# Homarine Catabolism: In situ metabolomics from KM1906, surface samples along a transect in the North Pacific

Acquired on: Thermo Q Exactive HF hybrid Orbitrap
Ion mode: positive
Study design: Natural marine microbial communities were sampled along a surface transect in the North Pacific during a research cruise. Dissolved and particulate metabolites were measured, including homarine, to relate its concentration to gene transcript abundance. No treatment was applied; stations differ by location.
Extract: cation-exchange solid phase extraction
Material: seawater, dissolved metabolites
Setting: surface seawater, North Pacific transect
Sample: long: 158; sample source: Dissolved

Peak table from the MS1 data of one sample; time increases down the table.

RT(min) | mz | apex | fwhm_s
0.24 | 227.381 | 2.5e4 | 16
0.24 | 123.081 | 2.0e4 | 22
0.24 | 181.014 | 1.8e4 | 11
0.24 | 100.040 | 1.7e4 | 12
0.26 | 136.076 | 4.6e4 | 9
0.26 | 73.065 | 4.3e4 | 45
0.26 | 164.107 | 2.2e4 | 18
0.26 | 125.082 | 2.2e4 | 81
0.26 | 93.070 | 1.7e4 | 11
0.26 | 276.217 | 1.6e4 | 6
0.27 | 288.290 | 3.1e4 | 41
0.27 | 427.141 | 2.2e4 | 24
0.27 | 262.238 | 1.9e4 | 23
0.29 | 208.127 | 4.0e4 | 82
0.29 | 289.248 | 3.7e4 | 13
0.29 | 144.081 | 3.6e4 | 18
0.29 | 170.154 | 2.4e4 | 22
0.29 | 120.056 | 2.1e4 | 18
0.29 | 208.935 | 2.0e4 | 19
0.29 | 230.175 | 1.7e4 | 6
0.29 | 81.058 | 1.5e4 | 7
0.31 | 329.280 | 3.1e4 | 31
0.31 | 150.128 | 2.7e4 | 32
0.31 | 105.070 | 2.0e4 | 17
0.31 | 243.207 | 1.8e4 | 50
0.31 | 230.916 | 1.6e4 | 20
0.32 | 105.045 | 4.0e4 | 79
0.32 | 310.061 | 1.6e4 | 15
0.34 | 218.211 | 2.4e4 | 14
0.34 | 216.067 | 1.6e4 | 9
0.35 | 552.872 | 2.5e4 | 7
0.35 | 416.374 | 1.8e4 | 42
0.35 | 381.384 | 1.6e4 | 36
0.35 | 253.239 | 1.5e4 | 9
0.37 | 242.223 | 2.1e4 | 17
0.37 | 186.953 | 2.0e4 | 37
0.37 | 325.081 | 1.9e4 | 9
0.37 | 147.959 | 1.8e4 | 9
0.38 | 288.113 | 4.3e4 | 68
0.38 | 388.212 | 2.6e4 | 44
0.38 | 183.030 | 1.9e4 | 27
0.38 | 249.185 | 1.9e4 | 49
0.38 | 196.081 | 1.7e4 | 17
0.40 | 120.081 | 2.0e4 | 28
0.40 | 383.114 | 1.9e4 | 24
0.40 | 166.975 | 1.9e4 | 26
0.40 | 420.332 | 1.7e4 | 70
0.40 | 112.112 | 1.6e4 | 12
0.40 | 168.123 | 1.5e4 | 16
0.41 | 159.065 | 1.8e4 | 8
0.41 | 185.117 | 1.6e4 | 44
0.41 | 89.060 | 1.6e4 | 79
0.41 | 182.118 | 1.5e4 | 19
0.43 | 184.038 | 2.3e4 | 50
0.43 | 156.102 | 2.0e4 | 21
0.43 | 134.097 | 1.9e4 | 46
0.43 | 152.128 | 1.7e4 | 33
0.45 | 251.223 | 1.7e4 | 8
0.45 | 306.181 | 1.5e4 | 28
0.46 | 215.164 | 2.1e4 | 59
0.46 | 399.395 | 1.7e4 | 40
0.46 | 394.353 | 1.5e4 | 15
0.48 | 82.053 | 4.0e4 | 100
0.48 | 104.107 | 1.9e4 | 13
0.48 | 482.406 | 1.6e4 | 22
0.49 | 261.144 | 1.6e4 | 9
0.49 | 323.270 | 1.6e4 | 9
0.51 | 141.113 | 8.2e4 | 41
0.51 | 255.075 | 2.8e4 | 40
0.51 | 464.374 | 1.6e4 | 16
0.52 | 227.376 | 1.8e4 | 10
0.52 | 230.065 | 1.6e4 | 11
0.52 | 208.170 | 1.6e4 | 11
0.52 | 82.066 | 1.5e4 | 14
0.54 | 338.056 | 2.9e4 | 35
0.54 | 356.280 | 2.3e4 | 65
0.54 | 234.134 | 1.6e4 | 4
0.55 | 146.980 | 5.4e4 | 88
0.55 | 318.028 | 3.6e4 | 23
0.57 | 168.946 | 3.1e4 | 79
0.57 | 322.910 | 1.9e4 | 16
0.57 | 318.301 | 1.9e4 | 28
0.57 | 382.877 | 1.6e4 | 63
0.57 | 154.123 | 1.6e4 | 6
0.57 | 124.076 | 1.5e4 | 7
0.58 | 493.328 | 2.0e4 | 76
0.58 | 208.181 | 1.5e4 | 18
0.58 | 239.149 | 1.5e4 | 28
0.62 | 104.037 | 1.6e4 | 54
0.63 | 227.372 | 1.9e4 | 19
0.63 | 105.070 | 1.5e4 | 12
0.65 | 153.077 | 1.6e4 | 38
0.69 | 213.065 | 1.7e4 | 24
0.69 | 239.128 | 1.6e4 | 20
0.71 | 314.148 | 2.0e4 | 61
0.71 | 188.128 | 1.8e4 | 56
0.71 | 497.970 | 1.7e4 | 13
0.72 | 208.170 | 2.0e4 | 57
0.75 | 166.050 | 1.8e4 | 32
0.75 | 198.149 | 1.7e4 | 21
0.75 | 340.348 | 1.5e4 | 18
0.77 | 251.223 | 1.6e4 | 54
0.79 | 183.102 | 1.5e4 | 14
0.80 | 123.056 | 2.0e4 | 41
0.80 | 174.185 | 1.5e4 | 9
0.82 | 71.050 | 2.1e4 | 22
0.82 | 105.070 | 1.7e4 | 18
0.82 | 60.058 | 1.7e4 | 16
0.82 | 153.127 | 1.6e4 | 38
0.82 | 85.052 | 1.6e4 | 19
0.82 | 82.066 | 1.6e4 | 40
0.83 | 77.039 | 3.0e4 | 43
0.83 | 137.096 | 1.7e4 | 8
0.83 | 208.935 | 1.6e4 | 51
0.83 | 533.281 | 1.5e4 | 9
0.85 | 438.379 | 2.6e4 | 19
0.85 | 275.176 | 1.7e4 | 28
0.85 | 180.102 | 1.6e4 | 14
0.86 | 234.134 | 1.5e4 | 36
0.89 | 251.991 | 4.6e4 | 60
0.89 | 256.059 | 2.8e4 | 59
0.89 | 478.865 | 2.2e4 | 72
0.89 | 275.278 | 1.6e4 | 16
0.91 | 212.033 | 3.2e4 | 59
0.91 | 234.918 | 2.5e4 | 70
0.91 | 227.366 | 2.1e4 | 14
0.91 | 120.056 | 1.9e4 | 20
0.91 | 150.091 | 1.9e4 | 60
0.91 | 120.081 | 1.5e4 | 39
0.94 | 243.055 | 3.2e4 | 84
0.96 | 157.122 | 1.8e4 | 7
0.97 | 384.146 | 2.2e4 | 68
0.97 | 172.097 | 2.0e4 | 15
0.97 | 139.075 | 1.7e4 | 44
0.99 | 360.181 | 2.0e4 | 35
1.00 | 98.061 | 1.8e4 | 30
1.00 | 124.112 | 1.6e4 | 20
1.00 | 126.066 | 1.6e4 | 63
1.02 | 187.126 | 2.9e4 | 49
1.02 | 213.065 | 2.1e4 | 22
1.02 | 131.163 | 2.0e4 | 53
1.02 | 60.082 | 1.6e4 | 19
1.03 | 60.058 | 1.5e4 | 34
1.05 | 399.891 | 2.0e4 | 77
1.05 | 133.064 | 1.8e4 | 28
1.07 | 399.109 | 2.3e4 | 51
1.07 | 401.887 | 1.7e4 | 53
1.07 | 141.983 | 1.7e4 | 64
1.07 | 78.956 | 1.6e4 | 46
1.07 | 239.128 | 1.5e4 | 7
1.08 | 339.088 | 2.8e4 | 49
1.10 | 482.405 | 1.7e4 | 9
1.10 | 330.264 | 1.6e4 | 34
1.10 | 165.139 | 1.6e4 | 41
1.10 | 537.167 | 1.5e4 | 14
1.11 | 400.888 | 6.4e4 | 87
1.13 | 240.918 | 1.5e4 | 6
1.14 | 235.081 | 2.8e4 | 41
1.14 | 227.361 | 1.6e4 | 13
1.19 | 182.027 | 1.5e4 | 32
1.22 | 180.102 | 1.8e4 | 32
1.22 | 371.327 | 1.7e4 | 60
1.22 | 227.201 | 1.7e4 | 50
1.22 | 126.092 | 1.6e4 | 80
1.24 | 315.301 | 3.4e4 | 91
1.24 | 195.123 | 2.6e4 | 63
1.24 | 191.111 | 1.9e4 | 28
1.24 | 319.055 | 1.8e4 | 43
1.24 | 318.301 | 1.6e4 | 41
1.25 | 256.166 | 1.9e4 | 44
1.25 | 133.064 | 1.7e4 | 4
1.25 | 218.936 | 1.7e4 | 26
1.28 | 166.975 | 1.6e4 | 22
1.30 | 256.264 | 3.4e4 | 89
1.30 | 332.186 | 2.7e4 | 42
1.30 | 151.097 | 2.1e4 | 82
1.30 | 381.384 | 1.9e4 | 14
1.30 | 482.405 | 1.8e4 | 17
1.30 | 104.107 | 1.6e4 | 55
1.36 | 337.330 | 1.5e4 | 16
1.38 | 198.149 | 1.5e4 | 23
1.41 | 185.117 | 1.6e4 | 17
1.42 | 480.158 | 3.3e4 | 7
1.42 | 703.214 | 1.7e4 | 5
1.42 | 117.139 | 1.5e4 | 8
1.44 | 335.011 | 7.8e4 | 7
1.44 | 554.176 | 5.0e4 | 7
1.44 | 628.195 | 3.0e4 | 7
1.44 | 312.041 | 2.3e4 | 51
1.44 | 313.176 | 2.2e4 | 84
1.44 | 702.214 | 2.2e4 | 7
1.44 | 278.903 | 2.0e4 | 27
1.44 | 444.405 | 1.9e4 | 8
1.44 | 472.436 | 1.9e4 | 7
1.44 | 101.108 | 1.9e4 | 46
1.44 | 162.985 | 1.7e4 | 12
1.44 | 416.374 | 1.6e4 | 33
1.46 | 389.112 | 3.1e4 | 6
1.46 | 234.185 | 3.1e4 | 84
1.46 | 684.203 | 2.4e4 | 7
1.46 | 355.369 | 2.3e4 | 62
1.46 | 391.073 | 2.1e4 | 5
1.46 | 464.374 | 2.0e4 | 22
1.46 | 246.243 | 2.0e4 | 13
1.46 | 371.101 | 2.0e4 | 6
1.46 | 297.082 | 1.9e4 | 8
1.46 | 685.204 | 1.9e4 | 6
1.46 | 419.315 | 1.8e4 | 5
1.46 | 166.050 | 1.7e4 | 28
1.47 | 536.166 | 3.0e4 | 13
1.47 | 610.184 | 2.4e4 | 6
1.47 | 193.095 | 1.8e4 | 63
1.49 | 364.197 | 7.5e4 | 10
1.49 | 223.064 | 2.4e4 | 8
1.50 | 319.139 | 7.1e4 | 11
1.50 | 273.097 | 1.6e4 | 7
1.52 | 473.265 | 2.8e4 | 7
1.52 | 340.349 | 1.7e4 | 13
1.53 | 268.155 | 3.2e4 | 8
1.53 | 241.068 | 2.9e4 | 5
1.55 | 294.952 | 7.6e4 | 16
1.55 | 280.176 | 7.4e4 | 11
1.55 | 199.170 | 6.5e4 | 25
1.55 | 107.061 | 4.1e4 | 23
1.55 | 85.051 | 3.9e4 | 13
1.55 | 335.978 | 3.8e4 | 57
1.55 | 84.056 | 3.6e4 | 5
1.55 | 228.105 | 3.5e4 | 6
1.55 | 246.149 | 2.9e4 | 6
1.55 | 134.097 | 2.8e4 | 7
1.55 | 138.066 | 2.5e4 | 81
1.57 | 292.223 | 8.3e4 | 10
1.57 | 96.056 | 6.0e4 | 11
1.57 | 120.056 | 3.6e4 | 14
1.57 | 277.128 | 3.5e4 | 9
1.57 | 123.056 | 3.0e4 | 8
1.57 | 328.191 | 2.7e4 | 7
1.58 | 249.185 | 5.2e4 | 13
1.58 | 266.160 | 4.5e4 | 10
1.58 | 150.027 | 3.8e4 | 9
1.58 | 354.099 | 3.8e4 | 17
1.58 | 292.175 | 3.5e4 | 5
1.58 | 312.253 | 3.3e4 | 12
1.58 | 294.155 | 2.9e4 | 9
1.58 | 282.170 | 2.8e4 | 15
1.58 | 234.170 | 2.8e4 | 12
1.58 | 225.185 | 2.7e4 | 6
1.58 | 312.217 | 2.7e4 | 10
1.58 | 249.206 | 2.6e4 | 7
1.58 | 382.130 | 2.0e4 | 49
1.60 | 205.144 | 8.5e4 | 9
1.60 | 87.045 | 8.2e4 | 16
1.60 | 239.164 | 8.1e4 | 15
1.60 | 314.233 | 7.4e4 | 14
1.60 | 213.148 | 7.4e4 | 13
1.60 | 222.170 | 7.1e4 | 9
1.60 | 258.206 | 6.6e4 | 10
1.60 | 293.196 | 6.4e4 | 9
1.60 | 308.207 | 5.9e4 | 15
1.60 | 279.180 | 5.8e4 | 11
1.60 | 284.222 | 5.6e4 | 18
1.60 | 256.191 | 5.4e4 | 14
1.60 | 322.186 | 4.7e4 | 11
1.60 | 283.133 | 4.1e4 | 7
1.60 | 269.147 | 2.9e4 | 7
1.60 | 111.067 | 2.3e4 | 86
1.60 | 163.148 | 2.1e4 | 6
1.60 | 233.154 | 2.1e4 | 9
1.61 | 267.196 | 7.4e4 | 10
1.61 | 250.165 | 7.4e4 | 7
1.61 | 269.175 | 7.3e4 | 9
1.61 | 153.127 | 5.6e4 | 24
1.61 | 223.169 | 4.9e4 | 18
1.61 | 69.045 | 4.0e4 | 16
1.61 | 298.238 | 3.3e4 | 9
1.61 | 71.050 | 2.7e4 | 9
1.61 | 396.916 | 2.6e4 | 22
1.61 | 278.196 | 2.1e4 | 5
1.63 | 280.212 | 9.6e4 | 10
1.63 | 272.143 | 8.3e4 | 9
1.63 | 221.154 | 7.0e4 | 13
1.63 | 286.201 | 6.8e4 | 14
1.63 | 316.188 | 6.2e4 | 13
1.63 | 324.238 | 6.1e4 | 7
1.63 | 261.121 | 5.8e4 | 42
1.63 | 236.073 | 5.4e4 | 23
1.63 | 287.179 | 4.8e4 | 17
1.63 | 233.175 | 4.4e4 | 11
1.63 | 294.228 | 4.3e4 | 10
1.63 | 159.030 | 4.2e4 | 19
1.63 | 202.180 | 3.8e4 | 17
1.63 | 167.143 | 3.8e4 | 13
1.63 | 246.134 | 3.4e4 | 8
1.63 | 241.144 | 2.9e4 | 11
1.63 | 300.181 | 2.7e4 | 11
1.63 | 469.939 | 2.4e4 | 7
1.64 | 185.154 | 9.2e4 | 13
1.64 | 172.170 | 9.1e4 | 13
1.64 | 199.133 | 9.0e4 | 9
1.64 | 296.207 | 7.0e4 | 9
1.64 | 249.170 | 6.8e4 | 10
1.64 | 310.222 | 6.6e4 | 11
1.64 | 155.047 | 6.2e4 | 6
1.64 | 261.110 | 6.0e4 | 6
1.64 | 391.961 | 5.6e4 | 12
1.64 | 192.123 | 5.3e4 | 7
1.64 | 211.169 | 5.3e4 | 13
1.64 | 240.181 | 5.2e4 | 16
1.64 | 288.181 | 5.0e4 | 17
1.64 | 254.139 | 4.6e4 | 11
1.64 | 251.164 | 4.4e4 | 20
1.64 | 175.097 | 4.3e4 | 4
1.64 | 217.163 | 4.3e4 | 10
1.64 | 274.165 | 3.9e4 | 12
1.64 | 236.149 | 3.9e4 | 14
1.64 | 270.207 | 3.7e4 | 14
1.64 | 160.023 | 3.2e4 | 14
1.64 | 142.996 | 3.2e4 | 9
1.64 | 304.176 | 3.0e4 | 10
1.64 | 217.122 | 2.7e4 | 8
1.64 | 182.027 | 2.3e4 | 12
1.64 | 199.049 | 2.2e4 | 9
1.66 | 216.160 | 9.3e4 | 12
1.66 | 326.254 | 7.7e4 | 9
1.66 | 313.996 | 6.6e4 | 23
1.66 | 261.143 | 6.2e4 | 21
1.66 | 140.011 | 5.6e4 | 7
1.66 | 237.185 | 4.6e4 | 14
1.66 | 272.222 | 4.6e4 | 11
1.66 | 206.139 | 4.3e4 | 16
1.66 | 354.051 | 4.3e4 | 45
1.66 | 227.128 | 3.9e4 | 21
1.66 | 330.228 | 3.8e4 | 10
1.66 | 142.098 | 3.3e4 | 4
1.66 | 225.190 | 3.1e4 | 5
1.67 | 91.042 | 7.8e4 | 15
1.67 | 244.155 | 6.5e4 | 21
1.67 | 135.081 | 4.8e4 | 24
1.67 | 282.191 | 3.8e4 | 6
1.67 | 168.110 | 3.7e4 | 4
1.67 | 147.117 | 2.7e4 | 6
1.67 | 194.175 | 2.4e4 | 4
1.69 | 183.138 | 9.6e4 | 14
1.69 | 266.196 | 9.5e4 | 9
1.69 | 93.070 | 7.2e4 | 40
1.69 | 258.170 | 5.8e4 | 11
1.69 | 213.112 | 5.8e4 | 12
1.69 | 255.102 | 5.6e4 | 8
1.69 | 216.123 | 5.5e4 | 13
1.69 | 237.091 | 5.0e4 | 5
1.69 | 203.107 | 4.2e4 | 15
1.69 | 209.117 | 4.2e4 | 12
1.69 | 195.102 | 3.9e4 | 10
1.69 | 186.185 | 3.7e4 | 22
1.69 | 242.175 | 3.5e4 | 13
1.69 | 219.138 | 2.9e4 | 13
1.70 | 177.112 | 9.1e4 | 8
1.70 | 252.217 | 9.1e4 | 8
1.70 | 230.140 | 8.7e4 | 47
1.70 | 155.070 | 7.6e4 | 8
1.70 | 113.060 | 6.3e4 | 13
1.70 | 77.039 | 5.3e4 | 23
1.70 | 215.164 | 5.1e4 | 14
1.70 | 202.107 | 4.4e4 | 4
1.70 | 199.097 | 4.4e4 | 13
1.70 | 179.143 | 4.2e4 | 14
1.70 | 177.091 | 3.2e4 | 8
1.70 | 189.149 | 2.7e4 | 16
1.72 | 178.123 | 7.0e4 | 14
1.72 | 235.169 | 6.8e4 | 12
1.72 | 237.149 | 6.3e4 | 16
1.72 | 288.217 | 5.1e4 | 19
1.72 | 224.149 | 4.4e4 | 14
1.72 | 260.222 | 4.3e4 | 5
1.72 | 191.143 | 3.9e4 | 13
1.72 | 302.233 | 3.7e4 | 18
1.72 | 148.112 | 3.6e4 | 46
1.72 | 300.159 | 3.5e4 | 5
1.72 | 240.159 | 2.8e4 | 8
1.73 | 145.122 | 9.1e4 | 6
1.73 | 233.078 | 8.7e4 | 6
1.73 | 227.164 | 7.8e4 | 18
1.73 | 236.186 | 7.8e4 | 6
1.73 | 260.186 | 6.2e4 | 16
1.73 | 232.191 | 5.8e4 | 18
1.73 | 187.096 | 5.6e4 | 13
1.73 | 227.352 | 4.7e4 | 12
1.73 | 188.107 | 4.5e4 | 15
1.73 | 214.180 | 4.1e4 | 11
1.73 | 205.122 | 3.7e4 | 6
1.73 | 187.133 | 3.4e4 | 6
1.73 | 117.103 | 2.9e4 | 12
1.75 | 252.067 | 9.6e4 | 6
1.75 | 186.149 | 8.0e4 | 24
1.75 | 123.044 | 7.6e4 | 6
1.75 | 133.101 | 6.5e4 | 17
1.75 | 290.196 | 6.1e4 | 18
1.75 | 216.095 | 5.9e4 | 14
1.75 | 193.122 | 5.3e4 | 17
1.75 | 179.107 | 4.8e4 | 27
